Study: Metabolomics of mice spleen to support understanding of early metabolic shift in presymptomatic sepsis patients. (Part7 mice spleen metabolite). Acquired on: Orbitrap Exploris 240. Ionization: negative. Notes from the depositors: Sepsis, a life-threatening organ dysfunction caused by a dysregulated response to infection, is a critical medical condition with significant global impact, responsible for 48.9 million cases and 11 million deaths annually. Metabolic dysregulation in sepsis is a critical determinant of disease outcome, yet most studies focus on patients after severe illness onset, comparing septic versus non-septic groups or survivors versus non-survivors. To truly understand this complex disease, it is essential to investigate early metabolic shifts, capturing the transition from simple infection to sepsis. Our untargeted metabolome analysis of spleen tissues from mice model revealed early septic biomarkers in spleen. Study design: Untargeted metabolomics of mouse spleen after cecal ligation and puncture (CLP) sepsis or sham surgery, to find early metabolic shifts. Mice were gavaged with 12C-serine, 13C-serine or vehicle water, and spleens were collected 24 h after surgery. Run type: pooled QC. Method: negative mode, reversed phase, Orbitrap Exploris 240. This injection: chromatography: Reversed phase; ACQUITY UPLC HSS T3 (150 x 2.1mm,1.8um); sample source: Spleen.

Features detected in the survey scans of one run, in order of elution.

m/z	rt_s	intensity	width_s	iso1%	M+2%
437.053	323	3.3e5	3	21	-
427.024	323	2.1e5	3	-	-
534.226	323	1.5e5	3	38	-
283.077	323	9.8e4	4	-	-
391.047	323	8.3e4	3	-	-
387.225	323	7.9e4	4	-	-
429.021	323	6.8e4	3	-	-
302.066	323	2.9e5	3	-	-
301.131	323	2.7e5	3	-	-
411.012	323	1.5e5	3	-	-
304.063	323	1.0e5	3	-	-
375.225	323	7.7e4	3	-	-
563.747	323	7.6e4	3	-	-
329.085	323	7.3e4	3	-	-
329.220	323	7.3e4	2	-	-
346.162	324	2.0e5	3	-	-
364.199	324	1.6e5	3	-	-
515.248	324	1.5e5	3	-	-
400.983	324	1.4e5	3	-	-
390.954	324	1.1e5	3	-	-
437.089	324	8.1e4	2	-	-
571.236	324	7.1e4	3	-	-
392.951	324	6.5e4	3	-	-
522.753	324	5.8e4	3	75	-
125.873	324	3.5e5	5	-	-
221.947	324	3.0e5	26	-	-
336.859	324	2.4e5	10	11	25
217.866	324	2.3e5	5	-	-
180.900	324	2.2e5	9	-	-
170.871	324	2.1e5	9	-	-
127.870	324	2.0e5	5	-	-
819.428	324	1.5e5	2	-	-
197.902	324	1.3e5	5	-	-
326.830	324	1.0e5	8	-	-
221.843	324	9.6e4	5	-	-
257.914	324	9.2e4	9	-	-
205.840	324	9.1e4	4	-	-
681.862	324	9.0e4	4	72	-
185.845	324	8.0e4	9	-	-
167.928	324	7.9e4	5	-	-
138.907	324	7.7e4	15	-	-
123.902	324	7.6e4	5	-	-
193.877	324	6.4e4	8	-	-
192.993	324	6.2e4	9	-	-
163.929	324	6.0e4	13	-	-
149.887	324	5.8e4	9	-	-
283.068	325	4.3e5	3	-	-
160.842	325	4.2e5	9	5	-
215.868	325	3.5e5	5	-	-
136.910	325	2.4e5	9	-	-
229.874	325	2.2e5	9	-	-
211.918	325	1.4e5	5	-	-
177.957	325	1.4e5	27	-	-
128.878	325	1.4e5	10	-	-
219.845	325	1.4e5	4	-	-
180.973	325	1.4e5	9	-	-
172.868	325	1.4e5	9	-	-
183.848	325	1.2e5	9	-	-
256.955	325	1.1e5	9	-	-
307.856	325	1.0e5	9	-	-
207.837	325	9.8e4	5	-	-
231.871	325	8.3e4	5	-	-
182.897	325	7.9e4	9	-	-
238.858	325	7.6e4	5	-	-
248.887	325	7.1e4	5	-	-
197.890	325	6.6e4	7	-	-
153.900	325	6.4e4	7	-	-
400.013	326	4.0e5	3	-	-
389.984	326	3.8e5	3	27	68
410.042	326	3.7e5	3	-	-
226.120	326	2.6e5	3	-	-
239.903	326	1.8e5	9	-	-
402.010	326	1.4e5	3	-	-
164.836	326	1.3e5	9	-	-
470.238	326	1.1e5	3	-	-
379.112	326	9.1e4	3	-	-
136.863	326	8.2e4	11	-	-
367.045	326	6.6e4	3	-	-
304.152	326	6.3e4	3	-	-
355.015	326	6.3e4	3	-	-
364.036	326	6.2e4	3	-	-
581.269	326	2.6e5	3	25	-
343.235	326	1.8e5	3	-	-
696.297	326	1.6e5	3	-	-
221.093	326	1.2e5	3	-	-
459.930	326	1.2e5	3	40	-
294.123	326	1.2e5	3	-	-
365.044	326	1.2e5	3	-	-
932.461	326	1.2e5	3	41	-
357.961	326	9.4e4	3	-	-
479.988	326	8.6e4	3	-	-
321.985	326	7.9e4	3	-	-
359.958	326	7.9e4	3	-	-
434.990	326	7.0e4	3	-	-
391.235	326	6.9e4	3	-	-
372.139	326	6.3e4	3	-	-
817.963	326	5.7e4	3	-	-
384.988	327	5.3e5	3	11	32
443.262	327	4.4e5	3	19	-
286.071	327	3.5e5	3	-	-
479.239	327	3.4e5	3	19	30
489.268	327	3.1e5	3	24	-
341.084	327	2.8e5	3	-	-
374.960	327	2.7e5	3	12	55
364.088	327	2.0e5	3	-	-
506.258	327	1.7e5	3	-	-
233.097	327	1.7e5	3	-	-
381.155	327	1.6e5	3	-	-
745.375	327	1.1e5	3	-	-
459.171	327	8.7e4	3	-	-
557.255	327	7.9e4	3	-	-
408.094	327	6.4e4	3	-	-
366.063	327	6.2e4	2	-	-
408.174	327	5.8e4	3	-	-
316.188	328	4.3e5	4	16	-
379.023	328	2.6e5	3	-	-
450.149	328	2.4e5	3	-	-
718.380	328	1.4e5	3	42	-
288.068	328	1.2e5	3	-	-
274.141	328	1.1e5	3	-	-
357.214	328	1.1e5	3	-	-
297.058	328	9.1e4	3	-	-
481.079	328	9.0e4	3	-	-
347.086	328	8.6e4	3	-	-
471.050	328	7.1e4	3	-	-
673.353	328	6.8e4	3	-	-
461.022	328	5.9e4	3	-	-
436.082	328	5.6e4	3	-	-
213.088	328	4.2e5	3	-	-
245.114	328	3.3e5	3	-	-
378.016	328	2.4e5	3	-	-
367.987	328	1.8e5	3	36	-
403.963	328	1.6e5	3	-	-
258.146	328	1.5e5	3	-	-
405.960	328	9.6e4	3	-	-
430.181	328	7.5e4	3	-	-
390.037	328	6.4e4	3	-	-
381.024	328	6.1e4	3	-	-
162.839	329	4.1e5	8	-	-
126.881	329	2.3e5	9	-	-
359.183	329	1.8e5	3	-	-
187.861	329	1.1e5	8	-	-
189.858	329	7.9e4	8	-	-
338.184	329	7.7e4	3	-	-
258.916	329	7.1e4	9	-	-
92.920	329	6.6e4	9	-	-
170.833	329	6.4e4	7	-	-
400.170	330	2.2e5	3	-	-
317.091	330	7.5e4	4	-	-
320.886	330	6.3e4	15	-	-
129.019	330	5.7e4	3	-	-
317.045	330	4.9e5	3	-	-
272.125	330	1.6e5	3	-	-
416.252	330	1.2e5	3	-	-
706.906	330	1.1e5	3	-	-
475.983	330	1.0e5	3	-	-
776.359	330	1.0e5	4	-	-
273.055	330	9.4e4	4	-	-
363.050	330	5.7e4	5	-	-
490.174	331	4.5e5	3	21	-
640.253	331	3.3e5	3	46	-
528.268	331	3.2e5	3	-	-
459.210	331	3.2e5	2	-	-
308.024	331	2.8e5	4	-	-
352.101	331	2.4e5	3	15	-
297.995	331	1.4e5	3	-	-
638.364	331	1.1e5	3	-	-
463.983	331	1.1e5	3	-	-
310.021	331	8.2e4	3	-	-
394.162	331	8.0e4	3	-	-
302.080	331	7.4e4	2	-	-
130.944	331	7.4e4	5	-	-
180.034	331	6.7e4	9	-	-
360.177	331	5.8e4	5	-	-
373.981	331	5.7e4	3	-	-
357.052	332	3.9e5	4	13	23
125.036	332	2.6e5	4	-	-
371.110	332	2.3e5	3	-	-
382.011	332	1.9e5	3	-	-
242.080	332	1.6e5	3	-	-
455.215	332	1.3e5	4	-	-
443.161	332	1.2e5	3	-	-
171.116	332	1.2e5	3	-	-
461.221	332	1.2e5	3	-	-
553.137	332	1.2e5	3	-	-
154.089	332	1.1e5	3	-	-
405.073	332	1.1e5	4	-	-
299.992	332	9.0e4	3	-	-
199.007	332	8.9e4	8	-	-
203.087	332	7.9e4	3	-	-
110.976	332	7.7e4	5	-	-
331.115	332	7.3e4	4	-	-
467.124	332	7.2e4	3	-	-
151.051	332	6.4e4	3	-	-
201.071	332	5.6e4	5	-	-
365.948	332	4.1e5	4	13	62
536.085	332	4.0e5	3	20	-
572.062	332	2.5e5	3	27	-
329.057	332	2.4e5	3	-	-
267.080	332	2.2e5	5	-	-
399.083	332	2.0e5	5	-	-
162.982	332	1.5e5	9	-	-
300.066	332	1.2e5	4	-	-
486.938	332	1.2e5	3	-	-
388.173	332	9.0e4	3	-	-
341.008	332	9.0e4	3	-	-
384.010	332	8.5e4	3	-	-
512.122	332	8.1e4	3	-	-
401.924	332	7.5e4	3	-	-
435.988	332	6.9e4	3	-	-
203.074	332	6.7e4	5	-	-
288.157	332	6.2e4	3	-	-
266.083	332	6.1e4	3	-	-
403.922	332	5.8e4	3	-	-
313.085	332	5.8e4	3	-	-
321.067	332	5.8e4	3	-	-
332.183	333	1.1e5	3	-	-
301.152	333	7.9e4	4	-	-
846.495	333	7.6e4	3	-	-
624.153	334	5.0e5	2	28	-
436.118	334	4.9e5	3	43	-
371.266	334	4.2e5	3	-	-
482.123	334	2.8e5	3	-	-
601.197	334	2.7e5	3	-	-
274.141	334	2.3e5	3	-	-
316.151	334	1.2e5	3	-	-
555.192	334	1.1e5	3	-	-
118.993	334	7.6e4	173	-	-
187.109	334	7.2e4	5	-	-
419.047	334	4.8e5	3	-	-
147.045	334	4.5e5	3	8	-
351.005	334	4.4e5	3	-	-
384.078	334	4.4e5	3	16	-
289.944	334	4.1e5	3	11	55
810.339	334	2.5e5	3	53	-
497.064	334	2.5e5	3	19	-
329.220	334	2.1e5	3	-	-
188.942	334	1.8e5	4	-	-
318.167	334	1.8e5	3	-	-
213.124	334	1.7e5	20	-	-
421.043	334	1.6e5	3	-	-
661.135	334	1.5e5	2	-	-
232.059	334	1.5e5	3	-	-
399.114	334	1.1e5	3	-	-
157.931	334	1.1e5	3	-	-
229.937	334	1.1e5	4	-	-
185.947	334	1.0e5	3	-	-
427.079	334	1.0e5	3	-	-
294.030	334	9.9e4	3	-	-
585.119	334	7.0e4	3	-	-
371.194	334	5.7e4	3	-	-
282.007	334	5.5e4	3	-	-
713.223	335	5.2e5	3	32	-
795.261	335	4.7e5	3	-	-
265.004	335	3.8e5	4	-	-
244.130	335	2.8e5	3	-	-
467.933	335	2.7e5	3	29	-
302.172	335	2.7e5	3	-	-
418.039	335	2.6e5	3	-	-
426.073	335	1.9e5	3	-	-
388.199	335	1.7e5	3	-	-
332.146	335	1.5e5	3	-	-
318.010	335	1.3e5	4	-	-
472.078	335	1.1e5	3	-	-
575.006	335	1.1e5	3	-	-
371.242	335	1.0e5	3	-	-
254.976	335	9.6e4	3	-	-
377.989	335	9.3e4	5	-	-
245.097	335	8.9e4	19	-	-
312.951	335	8.2e4	5	-	-
374.049	335	7.3e4	3	-	-
253.968	335	7.2e4	4	-	-
322.979	335	6.8e4	4	-	-
315.167	335	6.5e4	7	-	-
395.170	335	5.9e4	3	-	-
308.007	335	5.7e4	4	-	-
483.294	335	5.6e4	3	-	-
676.188	336	4.6e5	3	-	-
501.080	336	4.4e5	3	40	-
361.105	336	3.5e5	3	-	-
302.136	336	2.4e5	3	-	-
542.061	336	2.3e5	3	33	-
298.965	336	1.8e5	4	-	-
496.055	336	1.6e5	4	-	-
347.037	336	1.4e5	3	-	-
337.008	336	1.3e5	3	-	-
359.193	336	1.2e5	3	-	-
354.999	336	1.1e5	4	-	-
373.974	336	1.1e5	3	-	-
455.932	336	1.0e5	5	-	-
584.121	336	1.0e5	3	-	-
579.096	336	9.6e4	3	-	-
315.100	336	8.6e4	3	-	-
845.438	336	8.4e4	3	-	-
306.999	336	8.1e4	4	-	-
339.005	336	6.1e4	3	-	-
504.082	336	5.9e4	2	-	-
473.187	336	5.5e4	3	-	-
382.006	336	4.8e5	3	11	33
544.293	336	3.8e5	3	29	-
553.293	336	3.3e5	3	54	-
371.977	336	1.7e5	3	-	-
600.373	336	1.3e5	3	-	-
372.985	336	1.0e5	3	-	-
376.981	336	9.6e4	3	-	-
466.242	336	9.5e4	3	-	-
471.294	336	8.5e4	3	-	-
367.960	336	6.9e4	6	-	-
346.029	336	6.7e4	3	-	-
374.981	336	6.5e4	3	-	-
322.154	337	2.0e5	3	-	-
452.192	337	9.7e4	2	-	-
349.173	337	9.3e4	3	-	-
530.208	337	7.9e4	2	-	-
324.151	337	6.0e4	3	-	-
258.146	338	4.5e5	3	8	-
126.881	338	2.4e5	5	-	-
316.152	338	2.3e5	4	17	-
128.878	338	1.5e5	15	-	-
346.210	338	1.4e5	4	-	-
639.176	338	9.7e4	3	-	-
465.121	338	9.7e4	3	-	-
809.380	338	7.7e4	3	49	-
123.902	338	6.7e4	5	-	-
430.144	338	6.4e4	2	-	-
346.047	338	4.1e5	3	12	-
162.839	338	3.6e5	16	-	-
160.842	338	3.4e5	16	-	-
336.018	338	2.2e5	3	-	-
766.349	338	1.4e5	3	-	-
325.990	338	1.3e5	3	-	-
301.049	338	1.1e5	3	-	-
338.015	338	9.6e4	3	-	-
291.021	338	8.8e4	3	-	-
327.987	338	8.7e4	3	-	-
136.863	338	7.6e4	18	-	-
780.922	338	7.4e4	3	73	-
326.998	338	6.8e4	2	-	-
134.988	338	6.3e4	14	-	-
381.163	339	3.6e5	3	-	-
274.141	339	2.7e5	3	-	-
318.167	339	2.5e5	3	-	-
288.157	339	1.7e5	4	15	-
432.003	339	1.5e5	3	-	-
520.299	339	1.5e5	3	-	-
442.032	339	1.5e5	3	-	-
332.183	339	1.4e5	3	-	-
187.861	339	9.8e4	5	-	-
402.149	339	9.7e4	3	-	-
364.173	339	9.4e4	3	-	-
691.332	339	7.7e4	3	41	-
324.133	339	5.9e4	3	-	-
314.136	340	6.0e4	3	-	-
317.126	340	3.9e5	3	-	-
609.337	340	2.7e5	3	30	-
424.058	340	1.8e5	3	-	-
393.128	340	1.8e5	3	-	-
379.060	340	9.7e4	3	-	-
379.175	340	7.5e4	3	-	-
389.183	340	7.3e4	3	-	-
457.192	340	7.1e4	3	-	-
751.909	340	5.9e4	3	-	-
497.262	341	4.3e5	3	-	-
344.183	341	2.8e5	3	-	-
272.162	341	1.9e5	3	-	-
307.016	341	1.6e5	3	-	-
396.127	341	1.4e5	3	-	-
399.272	341	1.2e5	3	-	-
292.130	341	1.2e5	3	-	-
380.230	341	1.1e5	3	-	-
218.117	341	1.0e5	3	-	-
302.172	341	8.2e4	3	-	-
488.158	342	3.4e5	3	-	-
341.984	342	3.0e5	3	-	-
524.135	342	2.9e5	3	-	-
317.045	342	2.2e5	3	-	-
399.225	342	2.1e5	3	-	-
308.005	342	1.6e5	4	-	-
343.981	342	1.5e5	3	-	-
285.107	342	1.4e5	3	-	-
303.120	342	1.1e5	3	-	-
342.992	342	1.0e5	3	-	-
271.039	342	9.5e4	3	-	-
319.045	342	9.5e4	3	-	-
681.345	342	9.2e4	3	-	-
329.183	342	9.2e4	3	-	-
436.134	342	8.4e4	3	-	-
360.177	342	8.2e4	3	-	-
590.285	342	6.8e4	3	-	-
344.988	342	6.5e4	3	-	-
312.042	342	6.1e4	3	-	-
322.141	342	5.9e4	3	-	-
352.013	342	5.7e4	3	-	-
349.151	342	1.7e5	3	-	-
339.838	342	6.6e4	14	-	-
910.938	342	5.6e4	3	94	-
207.931	343	1.9e5	17	-	-
211.918	343	1.1e5	10	-	-
197.902	343	8.9e4	7	-	-
430.181	344	2.8e5	3	17	-
